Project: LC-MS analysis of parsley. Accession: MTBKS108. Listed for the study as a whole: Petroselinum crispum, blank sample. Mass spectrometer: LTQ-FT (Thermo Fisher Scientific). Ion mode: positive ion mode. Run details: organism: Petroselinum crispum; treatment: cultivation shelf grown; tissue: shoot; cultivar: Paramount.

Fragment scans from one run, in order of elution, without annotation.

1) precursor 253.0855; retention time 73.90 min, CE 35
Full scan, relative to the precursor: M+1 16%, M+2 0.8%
m/z (Th) | Rel. Int.
---: | ---:
129.008 | 9
150.974 | 100
152.048 | 5
167.111 | 5
169.165 | 7
184.942 | 5
197.201 | 4
225.238 | 8
235.167 | 4
238.094 | 25
239.096 | 4

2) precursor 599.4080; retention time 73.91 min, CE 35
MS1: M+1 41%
m/z (Th) | Rel. Int.
---: | ---:
207.087 | 4
221.165 | 14
281.270 | 8
359.359 | 4
373.379 | 5
377.294 | 4
391.179 | 6
415.304 | 4
441.367 | 7
489.337 | 6
493.369 | 4
507.466 | 100
563.508 | 9
581.490 | 51

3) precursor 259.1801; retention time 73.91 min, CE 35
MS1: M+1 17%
m/z (Th) | Rel. Int.
---: | ---:
144.030 | 100
161.054 | 59
242.160 | 36

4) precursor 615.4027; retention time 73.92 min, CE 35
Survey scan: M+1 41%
m/z (Th) | Rel. Int.
---: | ---:
221.191 | 14
287.224 | 4
363.210 | 4
389.267 | 5
411.402 | 4
417.397 | 4
505.435 | 10
509.346 | 7
523.486 | 100
541.428 | 5
557.491 | 8
579.448 | 12
597.494 | 63

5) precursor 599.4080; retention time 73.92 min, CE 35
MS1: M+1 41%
m/z (Th) | Rel. Int.
---: | ---:
203.208 | 4
209.112 | 4
221.170 | 18
237.171 | 5
281.231 | 5
289.303 | 4
299.261 | 6
364.288 | 6
365.236 | 6
377.426 | 6
391.411 | 6
441.415 | 8
489.456 | 5
507.376 | 100
508.471 | 34
563.494 | 9
581.453 | 57
582.496 | 20

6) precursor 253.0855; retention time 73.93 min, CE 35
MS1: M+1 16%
m/z (Th) | Rel. Int.
---: | ---:
103.137 | 4
129.127 | 10
150.952 | 100
152.089 | 8
179.090 | 5
197.110 | 5
235.230 | 5
238.018 | 19

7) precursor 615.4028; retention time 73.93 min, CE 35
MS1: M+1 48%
m/z (Th) | Rel. Int.
---: | ---:
221.043 | 13
287.242 | 6
363.328 | 7
389.338 | 8
417.452 | 6
429.432 | 5
505.473 | 10
509.408 | 9
523.372 | 100
541.437 | 5
557.395 | 6
579.439 | 9
596.976 | 10
597.586 | 52

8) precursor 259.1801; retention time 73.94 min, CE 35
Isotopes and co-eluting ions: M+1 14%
m/z (Th) | Rel. Int.
---: | ---:
144.019 | 100
160.980 | 63
242.213 | 38

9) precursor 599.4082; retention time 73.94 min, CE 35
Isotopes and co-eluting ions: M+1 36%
m/z (Th) | Rel. Int.
---: | ---:
207.228 | 4
209.201 | 5
221.093 | 12
281.279 | 6
299.124 | 5
364.279 | 6
373.453 | 4
377.287 | 7
391.414 | 4
441.421 | 6
489.507 | 6
493.483 | 5
507.441 | 100
563.442 | 10
581.464 | 46

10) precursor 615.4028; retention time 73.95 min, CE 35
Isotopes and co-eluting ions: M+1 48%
m/z (Th) | Rel. Int.
---: | ---:
221.110 | 13
287.283 | 5
377.257 | 5
389.346 | 7
411.405 | 4
429.212 | 5
457.317 | 5
505.469 | 7
509.428 | 10
523.419 | 100
524.448 | 27
541.333 | 5
557.484 | 7
579.502 | 13
597.480 | 63
598.457 | 25

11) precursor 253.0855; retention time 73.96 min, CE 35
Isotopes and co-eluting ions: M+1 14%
m/z (Th) | Rel. Int.
---: | ---:
129.017 | 12
150.978 | 100
151.851 | 12
225.140 | 7
238.070 | 22
239.135 | 7

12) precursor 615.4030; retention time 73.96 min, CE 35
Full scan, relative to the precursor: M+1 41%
m/z (Th) | Rel. Int.
---: | ---:
221.087 | 15
287.268 | 6
363.320 | 4
389.314 | 7
417.379 | 4
429.300 | 5
505.530 | 12
509.444 | 6
523.406 | 100
557.526 | 7
579.466 | 9
597.479 | 61

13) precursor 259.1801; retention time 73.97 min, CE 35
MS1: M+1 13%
m/z (Th) | Rel. Int.
---: | ---:
144.007 | 100
161.063 | 58
242.114 | 36

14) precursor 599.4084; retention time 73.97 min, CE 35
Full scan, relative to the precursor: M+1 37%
m/z (Th) | Rel. Int.
---: | ---:
221.073 | 15
247.122 | 4
281.182 | 7
377.325 | 6
391.388 | 4
415.344 | 4
441.398 | 8
489.358 | 5
493.464 | 4
507.420 | 100
563.536 | 8
581.539 | 46

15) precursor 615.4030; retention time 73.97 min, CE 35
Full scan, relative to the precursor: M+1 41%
m/z (Th) | Rel. Int.
---: | ---:
221.080 | 15
287.263 | 5
363.274 | 4
387.284 | 4
389.356 | 7
390.334 | 4
505.386 | 10
506.501 | 4
509.410 | 7
523.380 | 100
524.532 | 31
557.539 | 9
579.454 | 9
580.493 | 5
597.455 | 58
598.570 | 26

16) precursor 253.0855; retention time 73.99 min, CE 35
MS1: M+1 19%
m/z (Th) | Rel. Int.
---: | ---:
129.052 | 12
151.097 | 100
152.145 | 6
179.060 | 6
183.111 | 4
185.129 | 6
225.162 | 14
235.077 | 8
238.129 | 15

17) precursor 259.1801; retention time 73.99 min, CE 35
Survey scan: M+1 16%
m/z (Th) | Rel. Int.
---: | ---:
144.032 | 100
160.980 | 61
242.146 | 35

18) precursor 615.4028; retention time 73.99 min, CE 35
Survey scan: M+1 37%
m/z (Th) | Rel. Int.
---: | ---:
221.159 | 12
287.282 | 5
389.461 | 9
411.467 | 5
505.505 | 8
509.418 | 5
523.442 | 100
541.555 | 5
557.536 | 8
579.627 | 10
597.467 | 61

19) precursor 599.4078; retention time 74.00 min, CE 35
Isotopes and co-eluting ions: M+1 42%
m/z (Th) | Rel. Int.
---: | ---:
221.207 | 14
233.115 | 4
237.200 | 4
281.273 | 7
299.286 | 4
364.404 | 4
373.417 | 4
377.379 | 4
441.397 | 7
489.536 | 5
507.437 | 100
563.494 | 11
580.750 | 4
581.503 | 40

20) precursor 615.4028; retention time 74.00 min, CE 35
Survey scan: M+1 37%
m/z (Th) | Rel. Int.
---: | ---:
221.099 | 15
287.232 | 5
389.410 | 10
417.503 | 4
429.414 | 5
457.343 | 4
505.450 | 7
509.425 | 7
523.420 | 100
524.486 | 24
557.490 | 6
579.483 | 11
597.514 | 64
598.470 | 25

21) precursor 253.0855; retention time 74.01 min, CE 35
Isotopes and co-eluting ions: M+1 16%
m/z (Th) | Rel. Int.
---: | ---:
128.998 | 7
151.074 | 100
152.176 | 5
225.099 | 8
235.235 | 6
238.049 | 12

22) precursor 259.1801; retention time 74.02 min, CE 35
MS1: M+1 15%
m/z (Th) | Rel. Int.
---: | ---:
144.010 | 100
161.024 | 60
242.104 | 35

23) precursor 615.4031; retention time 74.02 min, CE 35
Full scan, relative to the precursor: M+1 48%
m/z (Th) | Rel. Int.
---: | ---:
221.135 | 14
287.333 | 5
363.238 | 4
389.335 | 8
417.429 | 5
429.370 | 7
505.493 | 9
509.426 | 9
523.502 | 100
541.523 | 5
557.511 | 7
579.546 | 11
597.484 | 66

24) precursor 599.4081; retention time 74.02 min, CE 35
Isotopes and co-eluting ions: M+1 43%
m/z (Th) | Rel. Int.
---: | ---:
207.081 | 4
221.178 | 11
281.254 | 6
377.358 | 5
391.419 | 4
441.424 | 9
507.517 | 100
563.576 | 8
581.494 | 42

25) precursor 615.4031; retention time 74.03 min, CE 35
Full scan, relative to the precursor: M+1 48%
m/z (Th) | Rel. Int.
---: | ---:
209.127 | 4
221.198 | 10
273.270 | 4
287.227 | 6
377.361 | 5
389.364 | 7
417.446 | 4
429.239 | 4
505.367 | 8
509.531 | 7
523.426 | 100
524.459 | 25
557.510 | 8
579.576 | 14
597.482 | 62
598.552 | 22

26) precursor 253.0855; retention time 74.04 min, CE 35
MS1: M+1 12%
m/z (Th) | Rel. Int.
---: | ---:
103.067 | 6
107.084 | 4
128.934 | 7
151.014 | 100
152.109 | 8
166.899 | 7
179.059 | 8
185.213 | 4
197.047 | 6
217.126 | 4
225.062 | 19
235.101 | 5
238.066 | 21

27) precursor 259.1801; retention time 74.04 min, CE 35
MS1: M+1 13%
m/z (Th) | Rel. Int.
---: | ---:
144.045 | 100
161.081 | 62
242.173 | 40

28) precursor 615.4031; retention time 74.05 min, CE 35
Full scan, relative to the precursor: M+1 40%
m/z (Th) | Rel. Int.
---: | ---:
221.064 | 12
389.378 | 5
411.341 | 4
429.438 | 4
505.437 | 8
509.396 | 6
523.419 | 100
541.381 | 4
557.443 | 8
579.556 | 9
597.460 | 53

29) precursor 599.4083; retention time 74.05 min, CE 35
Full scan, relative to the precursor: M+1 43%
m/z (Th) | Rel. Int.
---: | ---:
207.140 | 6
221.080 | 13
237.236 | 4
281.275 | 7
299.269 | 6
364.383 | 5
391.302 | 5
401.431 | 5
415.375 | 6
441.304 | 6
489.452 | 5
493.383 | 5
507.524 | 100
563.457 | 13
581.534 | 43

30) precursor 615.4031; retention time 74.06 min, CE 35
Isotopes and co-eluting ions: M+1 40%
m/z (Th) | Rel. Int.
---: | ---:
209.228 | 6
221.161 | 16
259.227 | 4
287.213 | 7
289.166 | 4
389.387 | 7
505.463 | 9
509.396 | 9
523.418 | 100
524.451 | 29
557.524 | 6
579.470 | 10
597.453 | 74
598.487 | 28

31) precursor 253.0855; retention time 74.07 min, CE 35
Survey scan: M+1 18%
m/z (Th) | Rel. Int.
---: | ---:
129.070 | 8
150.949 | 100
152.027 | 9
167.101 | 5
196.922 | 6
225.206 | 10
238.108 | 14

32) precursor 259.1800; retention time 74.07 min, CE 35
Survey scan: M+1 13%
m/z (Th) | Rel. Int.
---: | ---:
144.021 | 100
161.015 | 63
242.105 | 39

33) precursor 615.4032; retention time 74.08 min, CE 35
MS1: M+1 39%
m/z (Th) | Rel. Int.
---: | ---:
221.197 | 11
287.305 | 6
389.364 | 7
429.283 | 5
505.393 | 12
523.401 | 100
541.429 | 4
557.500 | 9
579.563 | 11
597.475 | 65

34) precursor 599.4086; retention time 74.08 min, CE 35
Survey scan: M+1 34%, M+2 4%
m/z (Th) | Rel. Int.
---: | ---:
209.171 | 4
221.150 | 15
233.202 | 4
299.230 | 8
365.419 | 5
373.207 | 5
377.401 | 7
391.390 | 4
415.426 | 4
441.400 | 7
507.471 | 100
563.499 | 7
581.431 | 42

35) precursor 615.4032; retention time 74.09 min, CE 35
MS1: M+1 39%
m/z (Th) | Rel. Int.
---: | ---:
207.209 | 4
221.166 | 17
287.339 | 5
364.226 | 4
389.327 | 6
411.353 | 4
417.301 | 5
429.401 | 5
505.409 | 10
509.483 | 6
523.408 | 100
524.418 | 29
557.381 | 10
579.537 | 9
580.488 | 4
597.505 | 62
598.514 | 23

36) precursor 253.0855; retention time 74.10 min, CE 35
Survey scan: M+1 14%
m/z (Th) | Rel. Int.
---: | ---:
129.026 | 13
150.931 | 100
152.026 | 10
169.131 | 6
179.102 | 4
197.051 | 15
225.195 | 14
238.069 | 17

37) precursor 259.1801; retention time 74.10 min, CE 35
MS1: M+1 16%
m/z (Th) | Rel. Int.
---: | ---:
144.041 | 100
161.019 | 62
242.225 | 38

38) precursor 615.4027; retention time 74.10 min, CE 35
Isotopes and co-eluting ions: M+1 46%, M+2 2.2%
m/z (Th) | Rel. Int.
---: | ---:
207.114 | 5
221.058 | 13
287.205 | 6
311.283 | 4
389.388 | 5
505.427 | 11
509.362 | 6
523.392 | 100
557.476 | 7
579.578 | 8
597.492 | 56

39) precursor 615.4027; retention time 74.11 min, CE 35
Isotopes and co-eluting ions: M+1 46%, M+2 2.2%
m/z (Th) | Rel. Int.
---: | ---:
221.020 | 13
364.346 | 4
389.448 | 6
429.319 | 7
505.427 | 8
509.414 | 7
523.415 | 100
524.506 | 24
541.474 | 4
557.522 | 6
579.501 | 9
597.495 | 66
598.461 | 25

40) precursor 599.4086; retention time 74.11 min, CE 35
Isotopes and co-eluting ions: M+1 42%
m/z (Th) | Rel. Int.
---: | ---:
207.083 | 6
209.087 | 5
221.231 | 13
233.203 | 4
281.300 | 7
299.302 | 6
364.392 | 5
377.251 | 8
401.415 | 5
415.249 | 7
441.412 | 8
507.410 | 100
563.456 | 5
580.854 | 5
581.547 | 42

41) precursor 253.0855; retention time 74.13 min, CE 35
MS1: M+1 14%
m/z (Th) | Rel. Int.
---: | ---:
129.018 | 11
151.048 | 100
151.969 | 8
166.999 | 4
197.205 | 8
225.125 | 16
238.073 | 14

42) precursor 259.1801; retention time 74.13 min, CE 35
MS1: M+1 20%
m/z (Th) | Rel. Int.
---: | ---:
144.056 | 100
160.983 | 57
242.161 | 34

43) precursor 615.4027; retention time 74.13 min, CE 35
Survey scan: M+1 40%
m/z (Th) | Rel. Int.
---: | ---:
221.077 | 13
287.161 | 5
389.436 | 7
429.327 | 4
505.415 | 10
509.549 | 6
523.467 | 100
541.485 | 5
557.457 | 9
579.395 | 12
597.424 | 68

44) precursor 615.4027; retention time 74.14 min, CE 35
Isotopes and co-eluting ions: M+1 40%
m/z (Th) | Rel. Int.
---: | ---:
207.150 | 5
221.132 | 17
289.010 | 5
373.284 | 4
377.333 | 5
389.333 | 9
417.429 | 5
505.424 | 10
509.484 | 8
523.443 | 100
524.514 | 34
541.490 | 5
557.474 | 5
579.467 | 11
580.527 | 6
597.477 | 70
598.539 | 29

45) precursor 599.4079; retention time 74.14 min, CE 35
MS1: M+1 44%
m/z (Th) | Rel. Int.
---: | ---:
207.174 | 4
209.184 | 4
221.051 | 15
281.323 | 7
364.290 | 6
373.327 | 4
377.445 | 5
415.400 | 6
489.283 | 7
507.446 | 100
563.693 | 9
581.476 | 57

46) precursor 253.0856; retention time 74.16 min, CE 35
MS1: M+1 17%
m/z (Th) | Rel. Int.
---: | ---:
129.013 | 8
151.061 | 100
151.979 | 6
185.033 | 7
197.026 | 5
225.047 | 15
231.955 | 4
234.992 | 5
238.043 | 10

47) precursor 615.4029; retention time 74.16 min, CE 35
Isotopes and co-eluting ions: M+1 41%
m/z (Th) | Rel. Int.
---: | ---:
221.215 | 13
289.187 | 5
363.284 | 7
389.324 | 9
429.446 | 4
505.415 | 13
509.466 | 6
523.410 | 100
541.455 | 4
557.481 | 8
579.488 | 11
596.873 | 8
597.499 | 71

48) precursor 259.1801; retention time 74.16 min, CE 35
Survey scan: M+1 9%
m/z (Th) | Rel. Int.
---: | ---:
144.029 | 100
160.979 | 61
242.150 | 36

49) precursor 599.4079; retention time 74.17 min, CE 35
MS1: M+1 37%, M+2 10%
m/z (Th) | Rel. Int.
---: | ---:
207.081 | 4
209.134 | 5
221.069 | 14
233.072 | 5
237.215 | 5
281.319 | 6
299.235 | 7
364.289 | 7
373.240 | 4
377.363 | 6
391.448 | 5
415.326 | 4
441.255 | 9
489.336 | 5
507.418 | 100
563.414 | 10
580.786 | 7
581.539 | 48

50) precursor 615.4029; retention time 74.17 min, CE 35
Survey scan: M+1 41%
m/z (Th) | Rel. Int.
---: | ---:
207.133 | 5
221.115 | 16
363.362 | 4
389.417 | 7
390.413 | 5
429.398 | 4
457.344 | 4
505.403 | 7
506.365 | 5
509.417 | 6
523.389 | 100
524.429 | 29
557.431 | 6
579.416 | 9
580.509 | 5
597.492 | 64
598.428 | 25

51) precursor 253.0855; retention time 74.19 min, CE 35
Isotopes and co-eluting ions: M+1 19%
m/z (Th) | Rel. Int.
---: | ---:
129.052 | 11
150.946 | 100
152.006 | 16
167.156 | 5
169.066 | 5
185.046 | 5
196.969 | 5
225.091 | 10
235.019 | 13
238.091 | 19

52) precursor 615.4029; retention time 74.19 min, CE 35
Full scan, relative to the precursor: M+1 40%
m/z (Th) | Rel. Int.
---: | ---:
221.116 | 15
287.168 | 6
363.340 | 4
389.388 | 7
411.223 | 6
429.421 | 6
505.447 | 9
509.358 | 7
523.469 | 100
541.392 | 5
557.491 | 8
579.547 | 11
597.516 | 65

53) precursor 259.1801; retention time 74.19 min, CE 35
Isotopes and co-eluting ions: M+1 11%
m/z (Th) | Rel. Int.
---: | ---:
144.010 | 100
160.979 | 59
242.159 | 37

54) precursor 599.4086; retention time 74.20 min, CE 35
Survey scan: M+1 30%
m/z (Th) | Rel. Int.
---: | ---:
221.231 | 11
233.142 | 5
275.149 | 5
281.322 | 5
364.367 | 4
373.240 | 5
377.320 | 5
391.182 | 6
401.410 | 5
415.276 | 5
441.406 | 12
489.499 | 5
493.287 | 5
507.465 | 100
563.559 | 11
580.666 | 8
581.582 | 52

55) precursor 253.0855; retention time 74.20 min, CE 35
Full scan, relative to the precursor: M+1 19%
m/z (Th) | Rel. Int.
---: | ---:
128.949 | 11
150.979 | 100
152.084 | 9
225.239 | 9
238.081 | 20

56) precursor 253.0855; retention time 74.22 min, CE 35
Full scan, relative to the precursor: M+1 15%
m/z (Th) | Rel. Int.
---: | ---:
128.986 | 12
151.079 | 100
152.044 | 11
197.178 | 7
225.058 | 16
235.237 | 6
238.145 | 19
239.018 | 4

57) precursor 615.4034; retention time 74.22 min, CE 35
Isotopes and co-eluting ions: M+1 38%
m/z (Th) | Rel. Int.
---: | ---:
221.217 | 17
389.423 | 6
429.331 | 4
505.395 | 8
509.461 | 4
523.473 | 100
557.471 | 8
579.487 | 9
597.427 | 60

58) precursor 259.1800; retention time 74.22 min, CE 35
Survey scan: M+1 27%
m/z (Th) | Rel. Int.
---: | ---:
144.023 | 100
160.982 | 64
242.207 | 37

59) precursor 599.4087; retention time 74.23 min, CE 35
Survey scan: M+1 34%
m/z (Th) | Rel. Int.
---: | ---:
197.216 | 5
203.184 | 5
206.992 | 5
209.186 | 5
221.210 | 18
281.220 | 5
299.314 | 6
359.285 | 5
373.277 | 5
377.348 | 7
391.433 | 7
441.453 | 7
489.541 | 8
493.362 | 4
507.512 | 100
563.510 | 12
581.024 | 16
581.624 | 43

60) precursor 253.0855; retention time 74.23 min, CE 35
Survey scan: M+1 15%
m/z (Th) | Rel. Int.
---: | ---:
129.017 | 11
150.964 | 100
152.044 | 15
167.122 | 4
196.978 | 5
225.131 | 9
235.197 | 4
238.093 | 14

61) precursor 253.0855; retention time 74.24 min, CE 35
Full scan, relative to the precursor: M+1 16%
m/z (Th) | Rel. Int.
---: | ---:
128.982 | 8
150.990 | 100
197.033 | 6
211.161 | 5
225.183 | 16
235.110 | 14
238.058 | 15
239.110 | 5

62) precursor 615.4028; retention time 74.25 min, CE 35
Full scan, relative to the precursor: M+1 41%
m/z (Th) | Rel. Int.
---: | ---:
221.171 | 13
287.286 | 7
389.348 | 7
411.320 | 5
429.422 | 10
505.476 | 7
509.415 | 7
523.410 | 100
541.454 | 6
557.589 | 10
579.530 | 10
596.791 | 8
597.577 | 58

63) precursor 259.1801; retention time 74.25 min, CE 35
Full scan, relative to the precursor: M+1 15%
m/z (Th) | Rel. Int.
---: | ---:
143.994 | 100
160.964 | 63
242.224 | 39

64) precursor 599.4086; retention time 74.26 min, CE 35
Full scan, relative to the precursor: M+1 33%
m/z (Th) | Rel. Int.
---: | ---:
209.120 | 6
221.151 | 13
237.135 | 5
365.391 | 4
391.376 | 7
441.327 | 9
489.489 | 5
493.287 | 6
507.431 | 100
525.202 | 4
563.628 | 12
580.213 | 4
581.468 | 53

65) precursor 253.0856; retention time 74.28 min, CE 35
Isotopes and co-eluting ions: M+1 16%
m/z (Th) | Rel. Int.
---: | ---:
129.031 | 8
150.989 | 100
151.989 | 6
169.071 | 6
197.102 | 7
225.159 | 9
235.139 | 8
238.057 | 13

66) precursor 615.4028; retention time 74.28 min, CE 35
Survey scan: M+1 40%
m/z (Th) | Rel. Int.
---: | ---:
221.075 | 11
289.107 | 4
377.236 | 4
389.222 | 5
417.409 | 5
505.484 | 12
509.469 | 8
523.467 | 100
541.434 | 4
557.517 | 8
579.598 | 11
597.498 | 60

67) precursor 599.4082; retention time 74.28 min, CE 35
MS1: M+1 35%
m/z (Th) | Rel. Int.
---: | ---:
207.047 | 5
209.128 | 5
221.206 | 17
237.235 | 7
299.274 | 5
355.341 | 4
359.379 | 5
364.189 | 6
377.452 | 6
391.279 | 5
415.373 | 4
441.377 | 7
507.409 | 100
553.138 | 4
563.408 | 11
580.888 | 11
581.517 | 48

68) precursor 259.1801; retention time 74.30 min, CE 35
m/z (Th) | Rel. Int.
---: | ---:
144.035 | 100
160.996 | 63
202.969 | 4
241.038 | 4
242.128 | 35

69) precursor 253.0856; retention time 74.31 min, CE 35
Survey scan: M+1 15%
m/z (Th) | Rel. Int.
---: | ---:
128.983 | 13
151.022 | 100
152.041 | 6
179.148 | 5
197.240 | 6
217.241 | 4
225.110 | 15
235.133 | 11
238.156 | 15

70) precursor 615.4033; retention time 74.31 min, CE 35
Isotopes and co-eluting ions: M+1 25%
m/z (Th) | Rel. Int.
---: | ---:
209.113 | 4
221.120 | 12
233.084 | 4
299.256 | 6
389.383 | 7
411.251 | 5
505.467 | 8
509.467 | 6
523.381 | 100
541.119 | 4
557.598 | 7
579.510 | 12
596.854 | 14
597.523 | 49

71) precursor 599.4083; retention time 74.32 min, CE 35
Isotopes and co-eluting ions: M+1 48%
m/z (Th) | Rel. Int.
---: | ---:
209.112 | 5
221.187 | 18
223.163 | 4
235.174 | 5
281.252 | 8
299.209 | 5
365.158 | 4
373.167 | 4
377.409 | 4
391.336 | 8
415.404 | 6
417.428 | 5
489.497 | 4
507.378 | 100
563.541 | 14
581.391 | 55

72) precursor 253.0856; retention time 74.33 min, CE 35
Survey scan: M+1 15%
m/z (Th) | Rel. Int.
---: | ---:
128.967 | 10
150.983 | 100
152.033 | 16
225.180 | 8
238.004 | 17
239.139 | 5
251.101 | 4

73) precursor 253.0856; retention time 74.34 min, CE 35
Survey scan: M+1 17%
m/z (Th) | Rel. Int.
---: | ---:
128.996 | 13
151.079 | 100
152.004 | 8
179.052 | 5
197.053 | 8
210.840 | 5
225.136 | 12
238.151 | 17

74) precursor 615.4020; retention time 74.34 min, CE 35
m/z (Th) | Rel. Int.
---: | ---:
221.044 | 14
287.112 | 5
363.372 | 6
411.313 | 6
417.305 | 5
429.439 | 6
465.367 | 4
505.426 | 10
509.491 | 11
523.376 | 100
541.512 | 8
557.448 | 9
579.352 | 11
597.413 | 84
